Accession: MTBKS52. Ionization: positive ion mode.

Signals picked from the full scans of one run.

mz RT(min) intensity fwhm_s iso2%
158.964 13.54 3.4e1 5 -
888.542 13.54 3.1e1 6 -
565.217 13.54 2.2e1 5 -
531.278 13.54 2.2e1 8 -
539.197 13.55 7.4e1 17 -
529.396 13.55 6.2e1 6 -
300.980 13.55 2.7e1 4 -
313.912 13.56 1.7e1 6 -
547.398 13.56 1.6e1 4 -
889.535 13.56 1.6e1 4 -
483.276 13.56 6.1e1 20 -
505.257 13.56 5.6e1 15 -
617.431 13.56 2.1e1 9 -
270.603 13.56 1.7e1 5 -
541.193 13.57 2.8e1 4 -
633.419 13.57 2.5e1 6 -
165.993 13.57 2.3e1 8 -
269.099 13.57 1.9e1 9 -
143.968 13.58 4.3e1 6 -
536.193 13.58 2.2e1 8 -
542.196 13.58 1.7e1 8 -
893.506 13.59 2.9e1 8 -
540.200 13.59 2.6e1 9 -
563.212 13.59 2.0e1 3 -
141.963 13.60 5.5e1 18 -
537.201 13.60 4.4e1 10 -
464.712 13.60 1.8e1 7 -
270.103 13.61 4.1e1 12 -
965.527 13.61 2.5e1 6 -
673.438 13.61 2.4e1 11 -
140.956 13.61 1.7e1 15 -
300.984 13.61 3.1e1 7 -
144.989 13.61 1.7e1 3 -
541.201 13.63 3.7e1 4 -
534.299 13.63 2.4e1 3 -
271.099 13.63 1.8e1 3 -
578.201 13.64 3.0e1 14 -
537.193 13.65 3.8e1 8 -
243.885 13.65 1.8e1 4 -
965.548 13.65 1.7e1 4 -
178.996 13.65 1.7e1 4 -
290.617 13.67 3.3e1 3 -
142.998 13.67 2.3e1 6 -
100.013 13.67 1.6e1 25 -
241.889 13.68 3.0e1 9 -
313.914 13.68 2.2e1 7 -
271.096 13.68 1.6e1 4 -
101.509 13.68 1.6e1 14 -
538.191 13.68 1.6e1 7 -
182.969 13.69 6.1e1 12 -
448.260 13.70 2.3e1 4 -
541.195 13.70 2.1e1 4 -
673.429 13.71 2.1e1 5 -
140.998 13.72 3.7e1 26 -
144.984 13.72 1.6e1 5 -
333.143 13.73 3.2e1 5 -
465.267 13.75 4.7e1 4 -
517.382 13.75 1.7e1 5 -
290.617 13.76 1.8e1 3 -
336.329 13.77 6.2e1 8 -
101.077 13.78 1.9e1 4 -
142.992 13.78 1.7e1 5 -
182.972 13.78 6.8e1 6 -
691.409 13.78 1.6e1 8 -
141.989 13.79 3.2e1 5 -
141.965 13.80 6.2e1 6 -
447.252 13.80 2.2e1 4 -
337.284 13.80 2.1e1 4 -
526.417 13.80 1.9e1 9 -
399.309 13.81 1.8e1 3 -
158.966 13.82 3.3e1 15 -
112.520 13.83 3.5e1 35 -
517.394 13.83 2.7e1 8 -
280.271 13.83 1.9e1 6 -
429.322 13.84 1.7e1 6 -
182.967 13.85 6.7e1 3 -
165.988 13.85 2.8e1 14 -
599.419 13.85 1.6e1 4 -
110.020 13.87 5.4e1 149 -
241.888 13.87 3.2e1 11 -
408.368 13.87 1.7e1 4 -
686.469 13.89 1.9e1 5 -
223.996 13.89 4.1e1 4 -
138.978 13.91 1.6e1 13 -
141.964 13.92 5.5e1 6 -
184.991 13.93 6.9e1 22 -
223.994 13.93 4.8e1 12 -
145.963 13.95 2.2e1 8 -
140.960 13.95 1.9e1 10 -
154.997 13.96 1.8e1 5 -
113.017 13.97 3.8e1 81 -
158.970 13.97 3.6e1 16 -
182.970 13.98 7.0e1 16 -
617.424 13.98 4.8e1 5 -
614.499 13.98 1.9e1 5 -
599.416 13.99 5.5e1 4 -
600.430 13.99 4.8e1 4 -
634.427 13.99 2.4e1 5 -
144.985 13.99 1.8e1 4 -
600.417 14.00 4.4e1 6 -
